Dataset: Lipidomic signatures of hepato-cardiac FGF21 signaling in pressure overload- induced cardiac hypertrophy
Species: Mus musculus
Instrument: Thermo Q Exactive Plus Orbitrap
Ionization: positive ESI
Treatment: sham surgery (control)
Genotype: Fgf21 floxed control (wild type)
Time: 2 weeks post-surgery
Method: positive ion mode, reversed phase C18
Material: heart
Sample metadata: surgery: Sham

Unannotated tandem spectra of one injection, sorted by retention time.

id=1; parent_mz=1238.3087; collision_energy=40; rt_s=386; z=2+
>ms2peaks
1926.269 : 7
1925.276 : 9
1238.308 : 100
1110.189 : 8
1109.681 : 6
927.059 : 8
551.333 : 6
550.329 : 27
478.328 : 16
184.073 : 35
END

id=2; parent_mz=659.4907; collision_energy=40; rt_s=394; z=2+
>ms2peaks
1134.819 : 5
868.542 : 4
659.491 : 100
368.351 : 22
311.294 : 18
284.185 : 5
202.107 : 17
145.049 : 8
123.117 : 12
102.092 : 71
END

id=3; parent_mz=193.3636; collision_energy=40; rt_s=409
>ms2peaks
143.289 : 95
104.466 : 88
103.657 : 99
77.869 : 84
75.882 : 88
71.659 : 88
65.432 : 100
END

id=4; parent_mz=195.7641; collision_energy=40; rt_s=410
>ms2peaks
109.233 : 88
106.736 : 100
58.904 : 83
55.690 : 93
END

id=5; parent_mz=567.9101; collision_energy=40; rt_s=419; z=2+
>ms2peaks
567.910 : 100
368.350 : 33
311.294 : 22
202.107 : 74
145.049 : 41
123.117 : 28
102.092 : 40
99.045 : 15
84.081 : 22
81.070 : 24
END

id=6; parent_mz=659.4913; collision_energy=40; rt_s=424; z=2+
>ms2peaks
659.491 : 100
369.355 : 18
368.351 : 65
311.294 : 54
284.186 : 17
202.107 : 72
184.169 : 25
145.049 : 38
123.117 : 42
102.092 : 70
END

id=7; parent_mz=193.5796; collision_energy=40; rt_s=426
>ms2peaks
172.100 : 12
164.183 : 13
149.059 : 13
135.044 : 100
107.049 : 14
89.066 : 11
84.003 : 10
69.054 : 26
69.051 : 12
58.066 : 32
END

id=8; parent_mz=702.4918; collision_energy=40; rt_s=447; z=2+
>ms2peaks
702.492 : 100
340.320 : 22
283.263 : 21
216.123 : 20
202.107 : 17
159.065 : 10
145.049 : 10
123.117 : 18
102.092 : 22
99.044 : 10
END

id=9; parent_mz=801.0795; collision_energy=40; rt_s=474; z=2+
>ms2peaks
801.078 : 100
758.488 : 19
660.514 : 19
368.351 : 45
311.294 : 37
202.107 : 36
184.073 : 48
145.049 : 19
123.117 : 25
120.966 : 14
END

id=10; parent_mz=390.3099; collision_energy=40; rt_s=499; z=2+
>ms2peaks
568.456 : 18
390.310 : 100
368.352 : 36
311.294 : 43
130.086 : 91
123.117 : 49
102.092 : 29
84.081 : 26
81.070 : 32
73.029 : 44
END

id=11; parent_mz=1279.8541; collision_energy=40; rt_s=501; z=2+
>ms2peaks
2054.314 : 5
2009.363 : 9
2008.354 : 6
1279.857 : 100
1138.213 : 6
1137.715 : 8
834.591 : 8
550.329 : 25
506.362 : 18
184.073 : 38
END

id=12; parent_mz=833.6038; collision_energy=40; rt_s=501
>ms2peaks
609.955 : 36
184.073 : 100
173.874 : 33
86.097 : 45
73.019 : 29
63.004 : 33
END

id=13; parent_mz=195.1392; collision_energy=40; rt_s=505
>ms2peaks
153.806 : 38
89.060 : 100
END

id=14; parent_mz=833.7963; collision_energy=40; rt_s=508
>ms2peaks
533.496 : 3
206.053 : 2
184.073 : 100
125.000 : 21
104.107 : 2
98.985 : 4
92.863 : 2
86.097 : 34
71.074 : 4
60.082 : 5
END

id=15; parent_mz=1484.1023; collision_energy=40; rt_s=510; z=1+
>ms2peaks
734.569 : 38
184.073 : 100
125.000 : 23
104.107 : 2
END

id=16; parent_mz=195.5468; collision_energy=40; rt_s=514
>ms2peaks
159.159 : 43
158.137 : 36
137.097 : 39
136.048 : 45
97.065 : 44
89.060 : 100
58.066 : 37
END

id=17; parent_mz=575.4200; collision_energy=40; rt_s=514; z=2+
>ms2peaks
575.418 : 100
368.352 : 49
311.294 : 47
216.123 : 44
202.107 : 60
145.049 : 32
123.117 : 57
102.092 : 73
84.081 : 54
81.070 : 51
END

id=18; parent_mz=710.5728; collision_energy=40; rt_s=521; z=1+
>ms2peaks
568.219 : 50
202.947 : 42
202.696 : 37
160.723 : 40
68.875 : 100
57.484 : 32
55.340 : 37
50.307 : 38
END

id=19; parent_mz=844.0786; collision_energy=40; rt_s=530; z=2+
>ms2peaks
844.075 : 100
340.320 : 50
285.181 : 13
283.262 : 42
216.123 : 32
202.107 : 65
184.073 : 30
159.065 : 19
145.049 : 34
123.117 : 37
END

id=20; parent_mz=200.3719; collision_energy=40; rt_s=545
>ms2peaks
182.063 : 74
120.248 : 61
77.226 : 55
74.804 : 59
74.097 : 100
55.118 : 63
55.115 : 68
52.882 : 61
END

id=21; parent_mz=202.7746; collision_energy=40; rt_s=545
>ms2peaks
180.809 : 91
151.268 : 98
113.869 : 100
83.820 : 77
75.735 : 74
67.615 : 82
66.637 : 89
60.918 : 86
51.530 : 72
END

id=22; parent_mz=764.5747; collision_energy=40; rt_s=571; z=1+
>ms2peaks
102.128 : 100
85.102 : 2
60.082 : 9
END

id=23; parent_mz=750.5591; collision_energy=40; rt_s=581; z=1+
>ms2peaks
88.113 : 100
END

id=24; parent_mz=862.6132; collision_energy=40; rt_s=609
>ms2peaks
184.073 : 100
125.000 : 20
104.107 : 2
98.985 : 4
86.097 : 28
71.074 : 4
60.082 : 5
END

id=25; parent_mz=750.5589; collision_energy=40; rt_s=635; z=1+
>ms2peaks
184.073 : 4
88.113 : 100
END

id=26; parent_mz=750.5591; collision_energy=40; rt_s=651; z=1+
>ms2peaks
186.077 : 1
185.076 : 1
184.074 : 2
88.113 : 100
END

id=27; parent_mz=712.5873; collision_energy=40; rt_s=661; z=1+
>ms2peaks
351.354 : 35
264.463 : 32
188.276 : 31
175.159 : 39
154.324 : 33
88.112 : 100
52.563 : 28
END

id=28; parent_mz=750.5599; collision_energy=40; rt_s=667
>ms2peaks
184.074 : 1
88.113 : 100
END

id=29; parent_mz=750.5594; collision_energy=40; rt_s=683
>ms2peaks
88.113 : 100
END

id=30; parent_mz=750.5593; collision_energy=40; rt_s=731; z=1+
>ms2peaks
88.113 : 100
END

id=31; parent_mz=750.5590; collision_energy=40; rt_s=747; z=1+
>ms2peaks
88.113 : 100
END

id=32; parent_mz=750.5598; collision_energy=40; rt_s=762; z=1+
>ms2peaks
88.113 : 100
END

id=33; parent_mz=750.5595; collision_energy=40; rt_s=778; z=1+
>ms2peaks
88.113 : 100
END

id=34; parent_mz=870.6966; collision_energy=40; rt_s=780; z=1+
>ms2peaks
663.297 : 100
645.563 : 94
506.563 : 93
464.498 : 87
260.714 : 90
165.021 : 80
95.086 : 80
86.097 : 98
81.071 : 99
68.036 : 73
END

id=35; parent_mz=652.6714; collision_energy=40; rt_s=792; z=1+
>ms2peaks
565.567 : 1
310.310 : 2
282.278 : 2
88.113 : 100
END

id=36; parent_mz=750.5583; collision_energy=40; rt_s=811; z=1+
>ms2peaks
184.073 : 3
88.113 : 100
END

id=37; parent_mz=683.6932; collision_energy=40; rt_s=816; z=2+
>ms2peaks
1316.462 : 41
1184.826 : 44
836.857 : 37
636.296 : 38
578.577 : 100
450.805 : 40
429.088 : 39
264.268 : 62
165.203 : 39
96.581 : 72
END

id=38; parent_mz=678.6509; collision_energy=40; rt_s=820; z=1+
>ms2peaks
262.254 : 1
88.112 : 2
59.061 : 100
END

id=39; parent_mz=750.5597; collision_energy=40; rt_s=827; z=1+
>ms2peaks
88.113 : 100
END

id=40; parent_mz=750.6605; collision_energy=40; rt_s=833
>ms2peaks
88.113 : 100
END

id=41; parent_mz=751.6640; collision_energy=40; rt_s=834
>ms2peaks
89.116 : 11
88.113 : 100
END

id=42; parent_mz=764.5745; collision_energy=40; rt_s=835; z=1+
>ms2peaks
102.128 : 100
88.113 : 2
85.102 : 3
60.082 : 8
END

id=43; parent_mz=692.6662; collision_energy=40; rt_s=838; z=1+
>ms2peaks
102.128 : 4
88.113 : 2
59.061 : 100
END

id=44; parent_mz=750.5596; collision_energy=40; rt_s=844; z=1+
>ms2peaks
750.550 : 1
88.113 : 100
END

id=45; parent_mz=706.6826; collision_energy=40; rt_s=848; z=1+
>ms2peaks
88.113 : 1
59.061 : 100
END

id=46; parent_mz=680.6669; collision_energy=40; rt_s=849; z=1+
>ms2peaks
264.270 : 1
88.113 : 18
59.061 : 100
END

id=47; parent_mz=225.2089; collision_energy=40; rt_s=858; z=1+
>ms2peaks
104.974 : 1
102.128 : 100
88.113 : 21
60.082 : 8
END

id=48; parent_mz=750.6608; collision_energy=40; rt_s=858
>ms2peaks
102.128 : 2
88.113 : 100
60.082 : 27
59.061 : 2
END

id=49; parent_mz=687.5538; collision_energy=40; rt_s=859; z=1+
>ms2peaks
687.550 : 100
431.310 : 10
123.117 : 5
95.086 : 14
88.112 : 5
81.070 : 12
71.049 : 5
69.070 : 8
67.055 : 10
57.071 : 9
END

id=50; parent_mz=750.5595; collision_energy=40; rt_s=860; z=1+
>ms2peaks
88.113 : 100
60.082 : 43
59.061 : 2
END

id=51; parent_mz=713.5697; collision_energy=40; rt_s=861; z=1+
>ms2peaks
713.568 : 100
460.124 : 6
204.101 : 6
88.112 : 10
84.082 : 6
81.070 : 11
71.086 : 7
67.055 : 7
59.061 : 6
57.071 : 8
END

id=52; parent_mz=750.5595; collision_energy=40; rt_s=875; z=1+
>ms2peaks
88.113 : 100
END

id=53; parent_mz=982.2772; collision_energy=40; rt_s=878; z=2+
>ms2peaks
429.087 : 44
359.028 : 38
355.069 : 49
300.062 : 33
299.061 : 100
239.095 : 41
225.042 : 48
221.084 : 35
167.055 : 33
149.045 : 53
END

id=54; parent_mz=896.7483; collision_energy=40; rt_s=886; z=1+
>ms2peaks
102.128 : 100
85.102 : 32
END

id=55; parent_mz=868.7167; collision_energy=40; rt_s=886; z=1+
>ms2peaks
74.097 : 100
END

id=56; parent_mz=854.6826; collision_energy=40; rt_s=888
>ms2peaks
197.081 : 1
60.082 : 100
END

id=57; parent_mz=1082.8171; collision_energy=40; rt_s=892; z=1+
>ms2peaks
1044.626 : 83
308.866 : 69
264.149 : 63
128.883 : 66
88.112 : 100
84.081 : 71
END

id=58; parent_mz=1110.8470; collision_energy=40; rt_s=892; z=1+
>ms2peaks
88.113 : 100
88.076 : 1
END

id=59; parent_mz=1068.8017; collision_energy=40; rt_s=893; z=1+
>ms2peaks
724.470 : 68
626.112 : 56
452.868 : 56
450.478 : 54
243.133 : 59
180.938 : 57
141.118 : 59
102.128 : 100
88.112 : 54
81.071 : 77
END

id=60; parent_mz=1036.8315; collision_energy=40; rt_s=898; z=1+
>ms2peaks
88.113 : 100
88.076 : 1
END

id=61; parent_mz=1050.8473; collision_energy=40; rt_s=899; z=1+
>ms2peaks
102.128 : 100
88.113 : 1
85.102 : 17
74.097 : 2
END

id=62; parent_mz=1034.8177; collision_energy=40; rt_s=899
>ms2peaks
953.509 : 31
851.872 : 33
850.925 : 34
579.521 : 35
578.523 : 61
485.757 : 30
310.309 : 92
102.092 : 28
95.086 : 29
88.112 : 100
END

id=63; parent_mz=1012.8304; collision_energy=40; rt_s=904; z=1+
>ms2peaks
88.113 : 100
71.086 : 1
END

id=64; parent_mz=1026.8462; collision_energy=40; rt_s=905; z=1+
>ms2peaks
184.073 : 2
102.128 : 100
85.102 : 20
END

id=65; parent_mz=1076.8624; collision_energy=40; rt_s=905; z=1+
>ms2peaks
102.128 : 100
85.102 : 18
END

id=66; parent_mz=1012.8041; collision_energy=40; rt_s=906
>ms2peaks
88.113 : 100
71.086 : 1
END

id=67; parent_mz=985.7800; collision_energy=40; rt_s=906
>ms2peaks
971.069 : 12
215.235 : 9
89.116 : 11
88.113 : 100
END

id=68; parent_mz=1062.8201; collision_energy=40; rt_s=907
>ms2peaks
88.113 : 100
88.076 : 1
END

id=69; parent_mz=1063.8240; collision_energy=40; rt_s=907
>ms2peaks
89.116 : 8
88.113 : 100
88.076 : 1
END

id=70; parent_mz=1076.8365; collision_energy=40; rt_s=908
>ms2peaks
102.128 : 100
85.102 : 20
84.081 : 1
END

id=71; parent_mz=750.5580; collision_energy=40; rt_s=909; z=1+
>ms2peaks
88.113 : 100
END

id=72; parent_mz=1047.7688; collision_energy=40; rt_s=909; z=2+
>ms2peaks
1674.142 : 10
1047.769 : 68
737.020 : 12
341.324 : 22
340.320 : 100
285.180 : 13
284.184 : 11
283.262 : 86
202.107 : 60
145.049 : 27
END

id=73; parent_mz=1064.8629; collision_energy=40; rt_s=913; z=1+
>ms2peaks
88.113 : 100
88.076 : 1
END

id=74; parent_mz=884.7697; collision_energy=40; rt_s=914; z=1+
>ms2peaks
703.663 : 45
570.882 : 41
540.744 : 41
341.358 : 38
219.254 : 35
184.073 : 100
127.142 : 35
102.128 : 35
81.070 : 93
67.055 : 50
END

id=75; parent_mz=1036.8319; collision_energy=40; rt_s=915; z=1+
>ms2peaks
409.673 : 29
249.035 : 28
218.839 : 31
217.099 : 33
88.113 : 100
74.097 : 87
END

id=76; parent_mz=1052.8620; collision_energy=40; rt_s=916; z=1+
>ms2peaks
102.128 : 100
88.113 : 2
85.102 : 19
74.097 : 6
END

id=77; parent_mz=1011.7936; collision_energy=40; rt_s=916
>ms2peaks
792.925 : 56
239.205 : 53
230.088 : 52
161.090 : 49
88.112 : 100
END

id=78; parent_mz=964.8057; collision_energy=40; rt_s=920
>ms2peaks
102.092 : 1
88.113 : 100
71.086 : 1
END

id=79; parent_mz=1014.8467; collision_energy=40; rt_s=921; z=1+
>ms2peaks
88.113 : 100
71.086 : 2
END

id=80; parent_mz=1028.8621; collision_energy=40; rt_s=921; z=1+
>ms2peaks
184.073 : 1
102.128 : 100
85.102 : 18
END

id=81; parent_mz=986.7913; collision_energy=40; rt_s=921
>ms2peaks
954.476 : 58
289.071 : 37
245.007 : 41
127.151 : 43
88.113 : 100
END

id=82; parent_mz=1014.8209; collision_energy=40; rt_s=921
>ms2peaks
88.113 : 100
88.076 : 1
71.086 : 1
END

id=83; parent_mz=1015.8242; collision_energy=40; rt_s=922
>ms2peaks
89.116 : 8
88.113 : 100
71.086 : 1
END

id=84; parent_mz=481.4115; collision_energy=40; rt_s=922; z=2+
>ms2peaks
540.424 : 14
481.411 : 100
340.320 : 48
283.262 : 61
197.081 : 8
123.117 : 23
102.092 : 42
95.086 : 7
84.081 : 15
81.070 : 27
END

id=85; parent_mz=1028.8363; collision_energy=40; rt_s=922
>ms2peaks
184.073 : 2
102.128 : 100
85.102 : 19
74.097 : 2
END

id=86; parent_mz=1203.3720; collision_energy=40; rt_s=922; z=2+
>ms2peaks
1203.384 : 93
429.087 : 55
368.351 : 56
355.069 : 68
340.320 : 54
299.061 : 100
239.094 : 52
225.042 : 73
221.084 : 55
202.107 : 68
END

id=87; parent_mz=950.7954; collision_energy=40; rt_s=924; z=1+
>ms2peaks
88.113 : 100
88.076 : 4
74.097 : 6
71.086 : 4
END

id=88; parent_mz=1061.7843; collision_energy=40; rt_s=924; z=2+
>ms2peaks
1061.785 : 100
369.353 : 7
368.351 : 41
340.320 : 42
324.216 : 8
311.294 : 34
285.180 : 12
284.185 : 9
283.262 : 36
202.107 : 48
END

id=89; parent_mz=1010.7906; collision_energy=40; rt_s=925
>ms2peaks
962.783 : 66
859.972 : 76
427.164 : 60
176.220 : 73
102.128 : 67
91.055 : 90
89.057 : 59
88.113 : 100
81.070 : 76
79.055 : 85
END

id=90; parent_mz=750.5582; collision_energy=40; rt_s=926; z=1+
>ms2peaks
102.128 : 1
88.113 : 100
END

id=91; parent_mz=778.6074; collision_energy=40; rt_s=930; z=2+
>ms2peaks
778.605 : 100
369.355 : 9
368.351 : 40
341.324 : 8
340.320 : 41
311.294 : 38
283.262 : 39
202.107 : 40
145.049 : 21
123.117 : 23
END

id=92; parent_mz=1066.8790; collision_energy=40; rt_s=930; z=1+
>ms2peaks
102.128 : 1
88.113 : 100
END

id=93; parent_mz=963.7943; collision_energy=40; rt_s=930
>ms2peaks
484.153 : 24
423.376 : 22
311.203 : 19
138.940 : 21
123.009 : 20
88.113 : 100
85.114 : 22
END

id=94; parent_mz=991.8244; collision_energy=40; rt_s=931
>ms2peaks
89.116 : 8
88.113 : 100
88.076 : 1
71.086 : 1
END

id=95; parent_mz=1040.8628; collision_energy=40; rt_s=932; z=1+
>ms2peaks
88.113 : 100
END

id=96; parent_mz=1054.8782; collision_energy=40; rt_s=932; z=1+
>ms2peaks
102.128 : 100
88.113 : 2
85.102 : 20
74.097 : 2
END

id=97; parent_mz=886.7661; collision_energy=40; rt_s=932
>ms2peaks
649.618 : 39
277.215 : 62
264.269 : 58
184.074 : 46
119.086 : 39
88.113 : 49
81.070 : 41
74.097 : 100
69.070 : 41
67.055 : 42
END

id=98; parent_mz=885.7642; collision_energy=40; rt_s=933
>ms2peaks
788.622 : 40
787.266 : 45
541.937 : 48
526.958 : 39
452.551 : 40
119.086 : 66
95.086 : 74
91.055 : 73
81.070 : 100
67.055 : 81
END

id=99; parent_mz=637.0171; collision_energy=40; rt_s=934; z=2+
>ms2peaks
851.633 : 7
637.017 : 100
368.351 : 24
340.320 : 25
311.294 : 21
283.262 : 23
202.107 : 12
145.049 : 7
123.117 : 15
102.092 : 36
END

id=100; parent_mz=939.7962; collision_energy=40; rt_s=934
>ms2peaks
788.714 : 1
744.614 : 1
412.336 : 1
262.255 : 2
89.116 : 9
88.113 : 100
82.869 : 1
81.070 : 1
75.901 : 1
74.097 : 1
END

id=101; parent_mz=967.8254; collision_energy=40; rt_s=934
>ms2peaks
89.116 : 9
88.113 : 100
71.086 : 1
END

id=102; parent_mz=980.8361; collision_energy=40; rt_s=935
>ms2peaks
102.128 : 100
85.102 : 16
END

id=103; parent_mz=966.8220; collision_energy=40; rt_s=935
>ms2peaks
88.113 : 100
71.086 : 1
END

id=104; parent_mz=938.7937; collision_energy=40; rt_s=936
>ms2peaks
873.377 : 3
651.528 : 4
262.254 : 12
95.086 : 4
91.055 : 3
88.113 : 100
81.071 : 5
74.031 : 2
67.081 : 3
END

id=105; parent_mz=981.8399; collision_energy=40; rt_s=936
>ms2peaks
103.131 : 10
102.128 : 100
86.105 : 1
85.102 : 16
END

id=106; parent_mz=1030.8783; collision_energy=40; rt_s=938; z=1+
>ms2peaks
102.128 : 100
85.102 : 14
END

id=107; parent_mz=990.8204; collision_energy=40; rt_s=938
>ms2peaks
88.113 : 100
END

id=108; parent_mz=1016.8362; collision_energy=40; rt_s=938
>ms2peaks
88.113 : 100
END

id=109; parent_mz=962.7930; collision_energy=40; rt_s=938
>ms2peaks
160.665 : 33
141.199 : 30
133.586 : 32
109.502 : 26
96.580 : 100
88.118 : 33
END

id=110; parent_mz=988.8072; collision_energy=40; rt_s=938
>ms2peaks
931.412 : 33
916.549 : 35
645.436 : 42
557.531 : 33
348.243 : 34
88.112 : 100
END

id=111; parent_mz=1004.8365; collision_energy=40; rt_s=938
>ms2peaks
102.128 : 100
88.113 : 2
85.102 : 16
74.097 : 6
END

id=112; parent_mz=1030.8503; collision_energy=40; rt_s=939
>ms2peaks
102.128 : 100
85.102 : 18
END

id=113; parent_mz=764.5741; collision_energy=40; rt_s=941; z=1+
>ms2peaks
102.128 : 100
88.112 : 2
60.082 : 9
END

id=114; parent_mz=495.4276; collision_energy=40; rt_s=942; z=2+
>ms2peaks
495.427 : 100
368.351 : 25
340.320 : 28
311.294 : 32
283.262 : 33
123.117 : 28
102.092 : 45
95.086 : 9
84.081 : 17
81.071 : 27
END

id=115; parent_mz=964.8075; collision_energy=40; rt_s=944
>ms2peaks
274.264 : 11
178.887 : 11
88.113 : 34
74.097 : 100
END

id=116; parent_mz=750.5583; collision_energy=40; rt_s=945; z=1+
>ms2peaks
88.113 : 100
END

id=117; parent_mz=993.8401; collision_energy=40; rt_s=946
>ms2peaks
102.128 : 2
89.116 : 8
88.113 : 100
88.076 : 1
71.086 : 2
END

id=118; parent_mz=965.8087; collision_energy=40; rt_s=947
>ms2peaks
626.279 : 70
512.019 : 67
406.443 : 72
365.797 : 64
283.024 : 59
143.006 : 59
76.976 : 53
74.097 : 100
END
